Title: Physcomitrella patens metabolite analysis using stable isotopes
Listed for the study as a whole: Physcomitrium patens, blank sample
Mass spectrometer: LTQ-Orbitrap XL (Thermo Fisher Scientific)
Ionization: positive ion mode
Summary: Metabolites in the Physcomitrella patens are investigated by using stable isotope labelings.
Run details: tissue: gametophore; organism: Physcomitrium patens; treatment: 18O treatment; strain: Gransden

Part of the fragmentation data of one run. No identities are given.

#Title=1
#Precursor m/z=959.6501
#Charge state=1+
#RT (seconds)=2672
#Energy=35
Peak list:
* 478.0670 -> 18
* 499.7887 -> 28
* 562.3479 -> 41
* 599.0955 -> 35
* 601.6682 -> 27
* 617.6825 -> 55
* 618.4198 -> 100
* 619.4118 -> 63
* 621.4560 -> 22
* 637.5112 -> 16
* 762.1912 -> 21
* 879.1375 -> 18
* 892.9110 -> 25
* 942.2602 -> 34

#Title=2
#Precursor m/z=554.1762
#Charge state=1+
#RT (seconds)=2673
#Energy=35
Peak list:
* 371.0452 -> 100
* 518.8648 -> 14
* 535.3532 -> 7
* 536.3053 -> 18

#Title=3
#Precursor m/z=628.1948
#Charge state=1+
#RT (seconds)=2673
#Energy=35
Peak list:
* 191.0049 -> 6
* 207.1369 -> 18
* 223.0524 -> 31
* 267.0333 -> 7
* 296.9310 -> 6
* 355.0753 -> 37
* 370.9547 -> 100
* 429.1369 -> 7
* 444.9019 -> 44
* 592.1461 -> 31
* 592.9139 -> 26
* 608.8972 -> 11
* 609.6368 -> 28
* 610.4927 -> 28

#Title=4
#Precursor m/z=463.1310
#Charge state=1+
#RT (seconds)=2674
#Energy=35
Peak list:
* 193.2164 -> 13
* 194.1758 -> 8
* 195.0663 -> 7
* 207.1403 -> 11
* 208.1176 -> 6
* 223.0263 -> 7
* 225.0210 -> 4
* 226.1500 -> 4
* 297.1745 -> 5
* 371.1351 -> 18
* 429.0124 -> 5
* 444.3908 -> 20
* 445.0044 -> 100
* 445.9367 -> 12

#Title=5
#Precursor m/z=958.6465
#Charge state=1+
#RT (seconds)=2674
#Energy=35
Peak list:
* 528.3843 -> 17
* 600.6671 -> 22
* 618.3773 -> 43
* 619.3987 -> 100
* 621.7704 -> 14
* 632.0768 -> 30
* 651.1796 -> 32
* 797.8687 -> 22
* 878.7409 -> 68
* 879.3530 -> 18
* 884.1163 -> 20
* 888.8530 -> 38
* 927.9892 -> 17
* 947.9647 -> 47

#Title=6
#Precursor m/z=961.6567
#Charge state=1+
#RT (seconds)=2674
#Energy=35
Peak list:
* 447.5073 -> 21
* 600.2991 -> 27
* 617.5828 -> 24
* 618.5231 -> 56
* 619.4710 -> 100
* 620.5388 -> 46
* 639.6257 -> 36
* 681.9483 -> 30
* 706.8083 -> 25
* 837.3976 -> 40
* 878.2833 -> 36
* 879.5386 -> 49
* 923.1209 -> 34
* 943.0648 -> 61

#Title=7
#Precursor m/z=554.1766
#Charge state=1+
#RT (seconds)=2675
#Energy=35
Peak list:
* 370.9255 -> 100
* 518.8629 -> 12
* 535.3575 -> 6
* 536.2319 -> 16

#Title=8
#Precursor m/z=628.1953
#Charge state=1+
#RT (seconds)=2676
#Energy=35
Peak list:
* 191.0211 -> 5
* 207.1261 -> 24
* 223.1724 -> 31
* 267.1625 -> 7
* 355.0817 -> 44
* 371.0193 -> 100
* 429.0234 -> 9
* 444.9756 -> 39
* 535.7686 -> 4
* 592.0755 -> 7
* 592.7209 -> 28
* 608.6154 -> 5
* 609.5429 -> 49
* 610.4755 -> 26

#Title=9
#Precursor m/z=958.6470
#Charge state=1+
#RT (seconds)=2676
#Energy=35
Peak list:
* 354.0534 -> 24
* 522.3646 -> 20
* 573.6033 -> 34
* 601.0545 -> 25
* 617.7773 -> 69
* 618.6838 -> 93
* 619.4911 -> 34
* 659.4794 -> 19
* 670.2807 -> 40
* 735.2270 -> 25
* 878.7696 -> 100
* 879.5944 -> 40
* 924.7369 -> 20
* 942.1155 -> 41

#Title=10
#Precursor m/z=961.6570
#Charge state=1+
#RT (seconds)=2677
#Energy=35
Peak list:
* 337.7423 -> 48
* 464.4974 -> 37
* 500.3359 -> 54
* 504.1229 -> 54
* 618.7684 -> 100
* 619.6319 -> 40
* 620.7144 -> 43
* 636.2211 -> 36
* 657.4551 -> 32
* 799.5792 -> 39
* 879.3416 -> 54
* 905.7563 -> 61
* 920.5047 -> 40
* 943.8848 -> 34

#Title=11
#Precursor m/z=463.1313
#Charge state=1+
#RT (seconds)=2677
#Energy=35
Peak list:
* 193.0309 -> 28
* 194.2461 -> 12
* 195.0577 -> 19
* 207.0773 -> 20
* 208.1932 -> 20
* 209.1307 -> 11
* 223.1917 -> 8
* 297.0712 -> 16
* 370.9487 -> 16
* 398.9798 -> 10
* 403.1480 -> 7
* 444.4842 -> 32
* 445.1916 -> 100
* 446.4258 -> 8

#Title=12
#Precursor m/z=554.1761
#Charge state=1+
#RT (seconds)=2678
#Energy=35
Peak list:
* 370.9748 -> 100
* 518.8035 -> 14
* 534.4437 -> 4
* 536.2097 -> 20

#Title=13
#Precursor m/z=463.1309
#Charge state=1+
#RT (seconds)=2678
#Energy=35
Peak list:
* 193.0685 -> 9
* 194.0970 -> 11
* 195.0828 -> 7
* 207.0358 -> 10
* 207.9351 -> 13
* 211.1522 -> 7
* 281.0306 -> 8
* 297.0002 -> 9
* 371.2362 -> 13
* 389.1992 -> 7
* 399.3014 -> 9
* 444.3591 -> 17
* 445.0311 -> 100
* 445.8611 -> 7

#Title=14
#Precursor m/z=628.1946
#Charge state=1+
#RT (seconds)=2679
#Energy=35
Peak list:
* 191.0705 -> 5
* 207.0036 -> 18
* 223.1370 -> 39
* 267.2045 -> 7
* 355.1228 -> 43
* 371.0098 -> 100
* 429.0234 -> 6
* 444.9112 -> 43
* 564.1828 -> 4
* 591.9078 -> 8
* 592.7319 -> 38
* 608.8304 -> 5
* 609.6573 -> 44
* 610.5055 -> 17

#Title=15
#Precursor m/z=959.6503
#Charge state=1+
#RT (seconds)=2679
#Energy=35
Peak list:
* 335.3360 -> 55
* 339.3279 -> 22
* 573.4192 -> 44
* 589.4453 -> 43
* 600.2957 -> 25
* 601.4598 -> 29
* 618.7556 -> 100
* 619.7397 -> 46
* 686.4746 -> 23
* 875.8576 -> 33
* 880.0179 -> 39
* 901.6971 -> 23
* 902.5493 -> 28
* 943.1343 -> 47

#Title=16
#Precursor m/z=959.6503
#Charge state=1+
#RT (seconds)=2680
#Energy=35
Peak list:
* 302.0531 -> 27
* 335.4176 -> 33
* 543.0772 -> 28
* 601.6057 -> 28
* 617.6902 -> 49
* 619.6177 -> 100
* 681.6935 -> 59
* 762.1506 -> 49
* 878.7129 -> 52
* 896.7452 -> 38
* 915.7565 -> 62
* 916.6915 -> 40
* 922.5964 -> 41
* 942.4982 -> 33

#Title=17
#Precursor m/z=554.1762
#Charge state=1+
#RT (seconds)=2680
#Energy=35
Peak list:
* 370.9148 -> 100
* 518.9346 -> 13
* 534.2476 -> 4
* 535.8052 -> 22

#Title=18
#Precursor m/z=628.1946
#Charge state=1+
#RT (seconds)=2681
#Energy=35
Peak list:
* 207.1976 -> 17
* 223.1221 -> 32
* 267.1518 -> 6
* 355.0315 -> 36
* 371.0174 -> 100
* 409.4724 -> 7
* 444.9518 -> 33
* 535.6635 -> 6
* 553.3879 -> 6
* 576.9058 -> 5
* 592.4291 -> 34
* 609.4963 -> 48
* 610.4031 -> 28

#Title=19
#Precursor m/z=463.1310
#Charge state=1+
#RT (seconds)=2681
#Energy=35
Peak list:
* 194.0636 -> 9
* 194.9214 -> 6
* 207.1812 -> 12
* 208.0483 -> 12
* 209.1570 -> 8
* 210.1317 -> 6
* 223.1426 -> 5
* 296.9234 -> 8
* 370.8364 -> 15
* 398.7294 -> 6
* 416.3345 -> 5
* 417.0759 -> 7
* 429.1288 -> 9
* 445.0721 -> 100

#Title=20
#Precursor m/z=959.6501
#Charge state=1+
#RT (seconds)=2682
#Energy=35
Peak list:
* 318.1361 -> 22
* 504.4385 -> 48
* 588.6978 -> 24
* 592.4894 -> 19
* 617.4462 -> 36
* 618.5508 -> 34
* 619.3871 -> 39
* 620.2975 -> 100
* 663.2026 -> 35
* 706.6702 -> 28
* 799.4925 -> 18
* 817.3661 -> 38
* 869.5281 -> 25
* 943.4717 -> 59

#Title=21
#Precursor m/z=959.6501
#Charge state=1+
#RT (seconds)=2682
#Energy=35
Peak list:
* 600.7776 -> 39
* 617.8851 -> 78
* 618.7713 -> 100
* 629.6828 -> 20
* 692.7166 -> 18
* 761.3318 -> 15
* 795.9176 -> 19
* 876.3565 -> 17
* 877.1616 -> 18
* 878.2078 -> 46
* 923.4460 -> 20
* 939.4934 -> 23
* 941.2312 -> 30
* 942.8962 -> 17

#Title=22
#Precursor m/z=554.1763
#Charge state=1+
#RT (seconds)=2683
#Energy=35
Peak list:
* 370.9186 -> 100
* 411.2794 -> 5
* 518.9252 -> 13
* 534.3124 -> 4
* 535.5275 -> 10
* 536.3290 -> 17

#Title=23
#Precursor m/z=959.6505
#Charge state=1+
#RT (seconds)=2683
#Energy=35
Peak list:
* 574.6306 -> 50
* 602.6764 -> 27
* 618.6811 -> 51
* 619.5491 -> 88
* 620.6530 -> 65
* 687.8600 -> 51
* 717.6277 -> 23
* 799.6000 -> 23
* 810.7489 -> 30
* 864.5723 -> 23
* 879.8058 -> 100
* 888.5342 -> 40
* 899.8292 -> 24
* 900.7034 -> 48

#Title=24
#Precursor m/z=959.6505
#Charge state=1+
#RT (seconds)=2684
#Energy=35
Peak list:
* 535.4529 -> 46
* 591.0007 -> 81
* 600.0532 -> 57
* 617.3152 -> 94
* 618.3766 -> 100
* 619.5141 -> 85
* 678.6251 -> 52
* 680.3978 -> 63
* 699.5110 -> 46
* 740.8977 -> 75
* 762.3719 -> 47
* 840.2868 -> 92
* 940.9155 -> 96
* 942.6409 -> 78

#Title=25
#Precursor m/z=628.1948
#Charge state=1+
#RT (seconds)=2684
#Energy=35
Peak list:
* 191.0489 -> 7
* 207.1570 -> 10
* 223.1005 -> 21
* 267.0284 -> 13
* 355.1396 -> 41
* 371.0092 -> 100
* 428.9152 -> 5
* 444.9176 -> 30
* 536.5132 -> 6
* 591.8190 -> 5
* 592.6382 -> 40
* 608.6152 -> 5
* 609.4259 -> 35
* 610.2968 -> 28

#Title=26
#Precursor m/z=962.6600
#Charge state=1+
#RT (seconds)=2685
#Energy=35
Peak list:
* 521.4443 -> 8
* 621.6588 -> 5
* 683.4238 -> 100
* 801.5954 -> 7

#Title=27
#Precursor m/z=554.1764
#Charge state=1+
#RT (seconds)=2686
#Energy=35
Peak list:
* 370.9504 -> 100
* 411.3323 -> 5
* 518.7839 -> 14
* 534.2453 -> 5
* 535.2409 -> 8
* 536.2381 -> 16

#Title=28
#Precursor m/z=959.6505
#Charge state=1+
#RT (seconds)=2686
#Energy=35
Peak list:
* 335.3146 -> 45
* 336.2588 -> 56
* 526.5924 -> 45
* 569.5953 -> 31
* 602.3371 -> 37
* 617.4532 -> 91
* 618.4976 -> 100
* 619.4412 -> 59
* 620.4675 -> 94
* 664.2501 -> 33
* 734.1705 -> 30
* 797.5384 -> 69
* 827.0327 -> 62
* 879.6085 -> 87

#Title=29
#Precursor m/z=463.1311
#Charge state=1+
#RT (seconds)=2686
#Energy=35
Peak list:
* 193.1202 -> 18
* 194.0290 -> 11
* 195.1180 -> 9
* 207.1393 -> 11
* 208.0645 -> 10
* 209.2208 -> 6
* 281.1101 -> 5
* 296.8699 -> 5
* 371.0452 -> 8
* 398.9237 -> 8
* 422.1787 -> 8
* 427.2751 -> 8
* 444.4775 -> 23
* 445.1612 -> 100

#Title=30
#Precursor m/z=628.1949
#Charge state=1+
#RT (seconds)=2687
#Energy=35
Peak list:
* 191.0991 -> 9
* 207.0735 -> 21
* 223.0812 -> 34
* 267.0900 -> 11
* 296.7566 -> 4
* 355.0369 -> 45
* 370.9896 -> 100
* 429.0326 -> 8
* 444.9261 -> 38
* 592.1633 -> 11
* 592.8245 -> 30
* 608.8680 -> 13
* 609.6135 -> 36
* 610.4494 -> 29

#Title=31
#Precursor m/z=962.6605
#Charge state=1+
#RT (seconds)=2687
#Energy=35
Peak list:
* 521.3838 -> 5
* 603.7000 -> 5
* 683.4609 -> 100
* 801.5093 -> 10

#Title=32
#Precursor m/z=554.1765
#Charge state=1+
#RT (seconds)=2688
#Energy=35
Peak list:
* 370.9435 -> 100
* 411.2984 -> 6
* 518.8356 -> 12
* 534.4431 -> 7
* 535.3753 -> 8
* 536.2730 -> 18

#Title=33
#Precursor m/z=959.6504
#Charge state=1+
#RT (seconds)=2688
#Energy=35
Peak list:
* 442.7539 -> 53
* 467.2515 -> 46
* 509.2703 -> 39
* 510.8342 -> 58
* 570.6733 -> 43
* 602.7292 -> 55
* 619.8387 -> 100
* 620.5159 -> 99
* 663.3814 -> 41
* 763.3685 -> 73
* 798.2785 -> 68
* 857.5381 -> 52
* 879.0414 -> 67
* 943.2161 -> 86

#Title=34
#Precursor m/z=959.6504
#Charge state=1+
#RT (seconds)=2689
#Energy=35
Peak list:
* 337.2478 -> 31
* 485.5860 -> 22
* 517.6747 -> 25
* 573.6484 -> 34
* 598.9332 -> 23
* 618.7337 -> 34
* 619.5078 -> 100
* 664.0210 -> 34
* 813.5838 -> 21
* 839.4846 -> 29
* 878.3555 -> 54
* 883.0974 -> 62
* 897.5974 -> 24
* 928.2521 -> 25

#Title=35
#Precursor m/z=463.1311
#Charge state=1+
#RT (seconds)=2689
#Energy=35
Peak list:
* 193.0621 -> 15
* 194.1799 -> 14
* 195.1596 -> 16
* 208.2008 -> 15
* 209.2132 -> 11
* 297.0766 -> 5
* 370.9822 -> 17
* 399.2890 -> 5
* 427.2021 -> 6
* 428.2353 -> 5
* 444.1918 -> 10
* 445.0285 -> 100
* 445.8815 -> 8
* 453.4006 -> 5

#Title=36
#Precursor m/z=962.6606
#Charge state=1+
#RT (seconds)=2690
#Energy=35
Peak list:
* 683.3175 -> 100
* 801.5982 -> 8

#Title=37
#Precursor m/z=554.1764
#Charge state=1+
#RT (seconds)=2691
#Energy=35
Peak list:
* 370.9231 -> 100
* 411.3477 -> 5
* 518.8139 -> 14
* 534.2560 -> 5
* 535.3712 -> 10
* 536.2992 -> 19

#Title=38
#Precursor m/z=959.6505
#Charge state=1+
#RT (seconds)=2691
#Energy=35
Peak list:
* 320.8376 -> 27
* 600.9300 -> 32
* 617.5609 -> 45
* 618.6065 -> 54
* 619.6657 -> 100
* 620.5121 -> 62
* 718.0043 -> 27
* 797.2576 -> 27
* 814.3234 -> 25
* 847.0534 -> 26
* 879.7333 -> 35
* 880.6216 -> 31
* 925.2962 -> 28
* 943.8428 -> 33

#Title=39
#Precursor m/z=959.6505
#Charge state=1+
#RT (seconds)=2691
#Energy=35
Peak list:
* 449.4536 -> 30
* 505.0011 -> 22
* 582.4579 -> 34
* 599.4466 -> 53
* 600.4728 -> 24
* 617.6201 -> 26
* 618.6630 -> 100
* 619.4567 -> 40
* 663.5449 -> 35
* 690.4283 -> 20
* 798.3227 -> 25
* 837.4917 -> 28
* 922.1536 -> 26
* 942.2891 -> 58

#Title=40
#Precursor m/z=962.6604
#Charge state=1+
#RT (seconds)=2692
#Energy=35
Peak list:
* 521.5540 -> 5
* 683.3414 -> 100
* 880.7369 -> 5

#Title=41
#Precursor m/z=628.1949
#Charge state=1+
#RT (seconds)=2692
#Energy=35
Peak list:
* 191.0458 -> 7
* 207.1491 -> 17
* 222.9917 -> 26
* 267.0763 -> 9
* 355.1000 -> 40
* 370.8962 -> 100
* 428.8517 -> 5
* 444.4819 -> 6
* 445.1202 -> 30
* 591.4916 -> 5
* 592.1849 -> 5
* 592.8065 -> 22
* 609.4367 -> 31
* 610.3334 -> 36

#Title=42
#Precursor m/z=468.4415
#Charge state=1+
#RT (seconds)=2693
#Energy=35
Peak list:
* 328.2664 -> 10
* 368.3980 -> 100
* 369.3889 -> 22

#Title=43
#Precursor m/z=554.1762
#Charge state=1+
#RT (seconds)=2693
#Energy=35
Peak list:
* 355.2214 -> 6
* 370.9236 -> 100
* 412.2870 -> 8
* 413.4737 -> 5
* 518.7850 -> 32
* 530.7872 -> 5
* 535.5517 -> 34
* 536.4326 -> 31

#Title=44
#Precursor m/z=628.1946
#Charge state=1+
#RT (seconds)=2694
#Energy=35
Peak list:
* 191.1005 -> 6
* 207.0203 -> 16
* 223.1911 -> 43
* 240.8418 -> 5
* 267.1530 -> 9
* 355.1013 -> 62
* 367.1935 -> 5
* 370.8718 -> 100
* 444.9465 -> 53
* 534.7701 -> 6
* 535.6148 -> 6
* 592.6451 -> 42
* 609.5177 -> 45
* 610.3912 -> 29

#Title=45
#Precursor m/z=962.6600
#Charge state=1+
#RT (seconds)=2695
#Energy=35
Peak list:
* 521.3278 -> 4
* 619.3677 -> 4
* 620.5869 -> 7
* 621.6353 -> 6
* 683.4061 -> 100
* 801.4282 -> 9

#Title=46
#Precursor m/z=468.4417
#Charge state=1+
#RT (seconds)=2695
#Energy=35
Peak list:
* 311.3253 -> 24
* 328.3502 -> 9
* 368.3492 -> 100
* 369.3867 -> 24
* 412.3432 -> 4

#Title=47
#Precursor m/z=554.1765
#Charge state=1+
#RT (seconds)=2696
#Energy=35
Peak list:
* 335.2578 -> 6
* 355.0023 -> 7
* 370.9383 -> 100
* 411.3422 -> 6
* 412.4800 -> 5
* 500.3366 -> 8
* 518.1855 -> 9
* 518.9247 -> 20
* 534.5250 -> 6
* 535.4600 -> 24
* 536.4193 -> 59

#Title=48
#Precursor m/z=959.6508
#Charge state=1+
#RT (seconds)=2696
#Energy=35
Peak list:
* 438.2924 -> 25
* 466.3491 -> 24
* 573.3834 -> 34
* 618.4216 -> 22
* 619.6721 -> 57
* 620.6356 -> 32
* 674.6389 -> 22
* 683.3502 -> 79
* 738.7306 -> 28
* 777.3740 -> 23
* 879.9870 -> 100
* 899.6667 -> 25
* 925.5417 -> 26
* 942.2344 -> 36

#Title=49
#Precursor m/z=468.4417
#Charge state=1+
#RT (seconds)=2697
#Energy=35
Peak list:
* 311.3611 -> 19
* 328.3146 -> 10
* 368.4122 -> 73
* 369.3734 -> 100
* 413.4033 -> 5

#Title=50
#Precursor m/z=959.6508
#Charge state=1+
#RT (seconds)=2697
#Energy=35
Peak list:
* 337.3714 -> 16
* 573.5741 -> 20
* 600.2795 -> 16
* 601.4434 -> 20
* 617.9188 -> 19
* 618.6435 -> 83
* 619.4445 -> 55
* 715.6513 -> 18
* 722.4624 -> 21
* 741.5785 -> 18
* 763.3845 -> 21
* 810.3461 -> 17
* 878.6405 -> 100
* 941.8500 -> 46

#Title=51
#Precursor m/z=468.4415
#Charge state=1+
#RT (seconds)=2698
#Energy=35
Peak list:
* 311.3722 -> 24
* 328.3526 -> 10
* 368.4095 -> 100
* 369.4219 -> 22

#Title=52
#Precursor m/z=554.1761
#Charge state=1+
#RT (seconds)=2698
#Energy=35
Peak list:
* 355.1302 -> 11
* 370.3605 -> 7
* 370.9758 -> 100
* 517.7347 -> 6
* 518.9213 -> 33
* 535.4106 -> 36
* 536.2717 -> 70

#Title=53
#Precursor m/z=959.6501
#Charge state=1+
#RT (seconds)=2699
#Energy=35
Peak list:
* 334.3228 -> 20
* 338.2095 -> 24
* 599.7669 -> 32
* 601.6987 -> 29
* 602.6725 -> 28
* 618.8494 -> 87
* 619.6004 -> 78
* 620.3994 -> 51
* 763.4572 -> 24
* 837.9557 -> 39
* 878.3686 -> 38
* 879.0114 -> 30
* 879.7914 -> 100
* 943.3736 -> 29

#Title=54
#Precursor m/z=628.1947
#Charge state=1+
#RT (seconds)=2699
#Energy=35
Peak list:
* 207.1424 -> 15
* 223.2122 -> 25
* 267.0607 -> 6
* 281.2344 -> 7
* 355.1738 -> 33
* 370.9513 -> 100
* 429.1198 -> 7
* 444.4532 -> 6
* 445.0629 -> 28
* 553.4577 -> 6
* 592.1121 -> 16
* 592.7485 -> 19
* 609.4812 -> 33
* 610.4694 -> 18

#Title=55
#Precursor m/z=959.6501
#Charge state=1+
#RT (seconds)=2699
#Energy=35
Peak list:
* 507.3801 -> 17
* 573.7163 -> 30
* 599.5468 -> 39
* 601.0388 -> 21
* 617.3889 -> 35
* 618.1226 -> 31
* 619.0118 -> 100
* 619.6843 -> 60
* 633.6526 -> 18
* 681.3177 -> 17
* 797.6634 -> 21
* 833.3389 -> 20
* 878.7706 -> 20
* 924.7596 -> 20

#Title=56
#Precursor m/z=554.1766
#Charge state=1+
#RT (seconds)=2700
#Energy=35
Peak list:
* 370.9840 -> 100
* 518.7706 -> 15
* 535.5191 -> 10
* 536.3442 -> 15

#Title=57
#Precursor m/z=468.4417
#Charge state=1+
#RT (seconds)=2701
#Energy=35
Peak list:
* 311.3208 -> 21
* 328.3506 -> 10
* 368.3780 -> 100
* 412.3318 -> 5

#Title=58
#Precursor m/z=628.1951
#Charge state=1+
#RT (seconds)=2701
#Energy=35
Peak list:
* 191.1935 -> 8
* 207.1263 -> 18
* 223.1500 -> 31
* 267.0532 -> 10
* 296.8803 -> 7
* 355.0330 -> 43
* 370.4149 -> 13
* 371.0808 -> 100
* 444.9626 -> 48
* 591.8535 -> 12
* 592.7686 -> 35
* 608.6925 -> 7
* 609.5017 -> 58
* 610.4324 -> 19

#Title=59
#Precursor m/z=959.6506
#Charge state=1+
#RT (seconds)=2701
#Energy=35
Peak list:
* 461.2963 -> 21
* 526.6635 -> 33
* 602.4561 -> 35
* 618.4822 -> 65
* 619.5114 -> 100
* 620.3696 -> 78
* 678.4960 -> 21
* 679.6946 -> 23
* 718.3445 -> 42
* 739.1741 -> 26
* 803.3115 -> 24
* 879.7126 -> 44
* 880.3957 -> 32
* 883.8329 -> 36

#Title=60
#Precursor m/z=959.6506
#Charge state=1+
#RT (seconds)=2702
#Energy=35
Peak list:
* 339.2648 -> 22
* 502.4851 -> 29
* 599.5558 -> 26
* 600.5342 -> 23
* 601.5596 -> 71
* 617.4703 -> 40
* 618.4900 -> 100
* 619.5311 -> 71
* 673.7977 -> 23
* 717.0499 -> 24
* 794.7354 -> 31
* 869.9855 -> 37
* 879.8424 -> 37
* 942.4474 -> 34

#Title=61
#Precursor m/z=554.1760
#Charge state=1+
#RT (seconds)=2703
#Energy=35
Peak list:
* 371.0410 -> 100
* 518.4410 -> 5
* 519.0430 -> 10
* 535.3865 -> 9
* 536.3042 -> 17

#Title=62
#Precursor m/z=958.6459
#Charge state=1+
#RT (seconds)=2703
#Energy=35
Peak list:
* 313.3140 -> 33
* 588.2299 -> 26
* 601.4186 -> 31
* 618.6517 -> 98
* 619.5184 -> 75
* 639.5650 -> 26
* 692.4374 -> 28
* 792.6469 -> 31
* 877.9146 -> 27
* 879.0997 -> 100
* 923.6158 -> 42
* 941.8348 -> 46
* 942.5373 -> 42
* 945.9938 -> 27

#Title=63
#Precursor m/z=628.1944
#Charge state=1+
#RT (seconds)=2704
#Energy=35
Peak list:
* 207.1397 -> 17
* 223.1146 -> 33
* 267.0762 -> 8
* 281.1031 -> 5
* 297.0862 -> 5
* 355.1497 -> 39
* 369.2965 -> 7
* 370.9797 -> 100
* 388.3705 -> 7
* 444.9627 -> 34
* 535.6163 -> 6
* 592.6006 -> 37
* 609.4900 -> 43
* 610.4025 -> 26

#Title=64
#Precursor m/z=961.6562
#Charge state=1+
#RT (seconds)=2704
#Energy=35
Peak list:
* 317.2650 -> 26
* 351.2650 -> 24
* 579.6815 -> 33
* 591.0919 -> 25
* 592.3647 -> 30
* 601.4438 -> 56
* 602.5479 -> 44
* 618.1780 -> 31
* 619.2320 -> 90
* 620.4523 -> 100
* 650.7016 -> 44
* 879.4268 -> 53
* 880.0634 -> 55
* 942.9959 -> 51

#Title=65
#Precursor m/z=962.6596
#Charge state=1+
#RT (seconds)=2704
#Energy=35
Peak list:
* 620.6550 -> 5
* 683.4569 -> 100
* 801.7089 -> 5
* 881.8162 -> 5

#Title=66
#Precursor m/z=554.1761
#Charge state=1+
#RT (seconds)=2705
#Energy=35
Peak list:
* 370.9341 -> 100
* 518.8064 -> 13
* 535.7086 -> 10
* 536.4125 -> 11

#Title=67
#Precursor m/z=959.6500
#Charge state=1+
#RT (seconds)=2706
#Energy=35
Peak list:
* 337.2354 -> 21
* 396.1521 -> 22
* 408.1731 -> 21
* 573.4745 -> 21
* 619.4321 -> 66
* 620.5775 -> 100
* 637.4549 -> 24
* 702.5456 -> 27
* 798.6035 -> 34
* 878.2303 -> 48
* 878.9867 -> 63
* 880.1198 -> 29
* 880.9564 -> 84
* 943.5024 -> 25

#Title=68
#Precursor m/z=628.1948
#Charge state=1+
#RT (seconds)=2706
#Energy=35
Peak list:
* 191.1451 -> 5
* 207.1145 -> 14
* 223.1111 -> 34
* 267.0873 -> 12
* 355.1390 -> 41
* 367.2896 -> 10
* 370.9718 -> 100
* 429.1857 -> 6
* 444.3278 -> 5
* 445.0262 -> 34
* 592.7806 -> 39
* 609.0422 -> 10
* 609.6574 -> 41
* 610.5123 -> 27

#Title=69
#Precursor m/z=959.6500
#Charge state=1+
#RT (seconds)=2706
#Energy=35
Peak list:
* 335.1958 -> 23
* 337.3259 -> 41
* 478.7828 -> 20
* 518.9715 -> 45
* 586.6870 -> 20
* 613.3128 -> 22
* 617.5775 -> 100
* 618.4953 -> 84
* 648.3557 -> 23
* 662.1183 -> 27
* 797.2169 -> 33
* 810.6091 -> 25
* 877.7900 -> 50
* 921.4766 -> 20

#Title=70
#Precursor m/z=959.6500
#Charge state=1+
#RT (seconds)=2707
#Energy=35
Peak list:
* 337.2777 -> 18
* 354.7861 -> 18
* 529.3732 -> 15
* 573.4226 -> 18
* 600.8761 -> 31
* 617.3408 -> 29
* 618.4208 -> 100
* 619.6032 -> 33
* 674.2394 -> 14
* 706.4507 -> 14
* 796.1119 -> 33
* 833.6440 -> 17
* 878.5260 -> 38
* 879.1946 -> 24

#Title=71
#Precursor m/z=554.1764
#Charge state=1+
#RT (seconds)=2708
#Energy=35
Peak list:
* 370.9504 -> 100
* 518.8592 -> 13
* 536.0240 -> 23

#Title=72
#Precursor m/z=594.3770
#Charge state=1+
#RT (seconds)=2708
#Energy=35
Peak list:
* 184.0848 -> 100
* 314.3776 -> 8
* 336.3508 -> 5
* 337.3085 -> 5
* 575.4810 -> 20
* 576.5018 -> 19

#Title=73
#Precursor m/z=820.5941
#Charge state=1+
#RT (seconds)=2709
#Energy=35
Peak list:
* 401.4457 -> 5
* 517.4648 -> 5
* 549.6797 -> 7
* 623.5849 -> 32
* 641.5153 -> 100
* 784.7760 -> 7
* 785.5182 -> 15
* 801.4575 -> 8
* 802.2845 -> 4
* 803.0673 -> 8

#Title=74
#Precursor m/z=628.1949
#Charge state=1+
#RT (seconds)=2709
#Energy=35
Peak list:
* 191.1415 -> 5
* 207.0464 -> 20
* 223.1878 -> 31
* 267.0703 -> 8
* 355.1931 -> 47
* 369.2571 -> 7
* 370.9294 -> 100
* 428.9662 -> 9
* 444.9537 -> 44
* 592.1865 -> 14
* 592.7893 -> 33
* 608.8487 -> 11
* 609.7492 -> 46
* 610.4561 -> 21

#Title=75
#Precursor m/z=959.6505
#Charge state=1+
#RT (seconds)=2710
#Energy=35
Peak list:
* 399.9622 -> 22
* 443.2947 -> 20
* 527.7167 -> 18
* 550.4337 -> 16
* 598.9556 -> 51
* 600.7109 -> 27
* 602.7320 -> 30
* 606.4756 -> 20
* 619.3344 -> 100
* 620.6796 -> 68
* 643.6746 -> 23
* 662.2666 -> 34
* 844.4547 -> 18
* 880.6141 -> 20

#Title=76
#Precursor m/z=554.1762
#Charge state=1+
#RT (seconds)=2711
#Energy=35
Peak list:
* 370.9863 -> 100
* 518.9423 -> 13
* 536.0746 -> 23

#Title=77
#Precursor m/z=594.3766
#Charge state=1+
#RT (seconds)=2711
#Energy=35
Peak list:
* 184.1920 -> 100
* 314.3171 -> 7
* 315.3487 -> 8
* 336.2729 -> 7
* 337.4102 -> 7
* 575.4136 -> 17
* 576.4473 -> 13

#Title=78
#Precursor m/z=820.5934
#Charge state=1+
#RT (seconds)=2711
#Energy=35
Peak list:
* 287.3221 -> 7
* 337.3169 -> 65
* 623.4189 -> 15
* 640.8840 -> 11
* 641.6210 -> 100
* 784.3432 -> 6
* 785.5977 -> 7
* 802.6265 -> 12

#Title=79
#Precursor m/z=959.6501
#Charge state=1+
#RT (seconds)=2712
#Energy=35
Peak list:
* 315.1247 -> 25
* 369.3702 -> 26
* 464.4911 -> 21
* 573.6679 -> 28
* 602.5771 -> 54
* 617.4129 -> 56
* 619.4256 -> 85
* 620.5496 -> 100
* 705.2219 -> 25
* 798.5748 -> 27
* 800.0267 -> 27
* 879.1351 -> 24
* 917.2404 -> 28
* 944.6949 -> 47

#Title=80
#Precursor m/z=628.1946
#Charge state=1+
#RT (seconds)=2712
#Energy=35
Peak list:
* 191.2015 -> 8
* 207.0957 -> 19
* 223.1829 -> 37
* 267.0481 -> 10
* 355.1377 -> 56
* 368.3456 -> 6
* 370.4556 -> 10
* 371.0624 -> 100
* 429.1188 -> 14
* 444.9312 -> 48
* 535.6017 -> 7
* 592.6677 -> 41
* 609.5710 -> 53
* 610.4776 -> 23

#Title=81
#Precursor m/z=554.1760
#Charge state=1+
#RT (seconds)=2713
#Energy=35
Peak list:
* 370.9838 -> 100
* 518.8663 -> 12
* 535.4537 -> 10
* 536.3234 -> 13

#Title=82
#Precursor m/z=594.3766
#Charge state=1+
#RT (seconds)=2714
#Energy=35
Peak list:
* 184.1812 -> 100
* 313.3218 -> 5
* 314.2407 -> 8
* 315.3575 -> 7
* 336.3322 -> 6
* 337.3333 -> 7
* 575.3937 -> 17
* 576.5198 -> 17

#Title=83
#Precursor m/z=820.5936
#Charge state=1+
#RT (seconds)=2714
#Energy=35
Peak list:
* 337.2571 -> 45
* 365.3562 -> 4
* 487.2999 -> 4
* 541.6302 -> 4
* 549.5150 -> 12
* 585.4732 -> 4
* 605.4634 -> 5
* 623.5356 -> 24
* 641.4741 -> 100
* 785.2778 -> 8
* 802.4265 -> 5
* 803.1144 -> 7

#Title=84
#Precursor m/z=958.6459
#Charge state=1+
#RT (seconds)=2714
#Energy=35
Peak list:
* 573.3123 -> 41
* 599.3976 -> 36
* 617.7314 -> 46
* 618.5411 -> 100
* 619.6014 -> 30
* 656.8594 -> 30
* 681.5616 -> 43
* 798.4581 -> 62
* 878.9731 -> 56
* 879.6160 -> 43
* 906.1672 -> 42
* 914.4520 -> 33
* 920.5992 -> 39
* 942.3932 -> 38

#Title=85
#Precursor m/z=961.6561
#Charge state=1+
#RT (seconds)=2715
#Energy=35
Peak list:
* 425.4395 -> 37
* 574.4271 -> 29
* 591.3278 -> 35
* 601.3434 -> 37
* 617.7921 -> 75
* 619.5936 -> 100
* 620.7357 -> 65
* 666.0050 -> 27
* 681.4260 -> 32
* 762.0556 -> 31
* 763.9642 -> 52
* 878.9319 -> 77
* 941.2264 -> 57
* 942.8984 -> 32

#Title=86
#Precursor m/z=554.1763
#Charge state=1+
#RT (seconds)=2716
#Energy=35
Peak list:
* 370.9236 -> 100
* 518.8178 -> 14
* 536.1828 -> 20

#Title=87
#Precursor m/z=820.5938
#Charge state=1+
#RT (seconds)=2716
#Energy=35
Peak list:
* 337.2633 -> 44
* 339.3568 -> 6
* 623.5113 -> 17
* 641.4611 -> 100
* 785.2365 -> 7
* 802.5449 -> 9
* 803.4764 -> 6

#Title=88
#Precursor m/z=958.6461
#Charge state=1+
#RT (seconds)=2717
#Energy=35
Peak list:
* 313.1953 -> 28
* 485.7095 -> 29
* 554.2447 -> 31
* 573.3755 -> 71
* 601.6707 -> 100
* 617.5770 -> 54
* 618.4506 -> 94
* 619.5086 -> 83
* 642.4832 -> 24
* 653.7812 -> 39
* 798.0106 -> 36
* 810.0915 -> 44
* 879.1248 -> 80
* 942.4590 -> 45

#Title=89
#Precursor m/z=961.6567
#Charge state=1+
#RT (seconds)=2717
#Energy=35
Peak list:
* 314.3914 -> 19
* 544.6931 -> 19
* 573.4962 -> 23
* 591.2075 -> 18
* 601.4160 -> 45
* 602.2983 -> 24
* 619.4195 -> 100
* 620.4849 -> 68
* 799.6514 -> 28
* 879.2276 -> 77
* 880.0211 -> 32
* 890.5502 -> 19
* 942.7886 -> 25
* 943.6163 -> 21

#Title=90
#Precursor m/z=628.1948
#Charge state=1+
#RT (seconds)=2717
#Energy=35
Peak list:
* 191.1285 -> 9
* 207.0603 -> 19
* 223.0921 -> 28
* 267.1719 -> 10
* 355.1425 -> 49
* 369.2273 -> 5
* 371.0013 -> 100
* 428.6826 -> 5
* 445.0728 -> 48
* 591.7753 -> 10
* 592.7476 -> 42
* 609.0285 -> 14
* 609.6617 -> 45
* 610.5453 -> 21

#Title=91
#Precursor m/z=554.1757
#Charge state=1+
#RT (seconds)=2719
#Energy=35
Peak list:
* 370.9700 -> 100
* 518.8461 -> 13
* 535.7684 -> 15
* 536.6060 -> 9
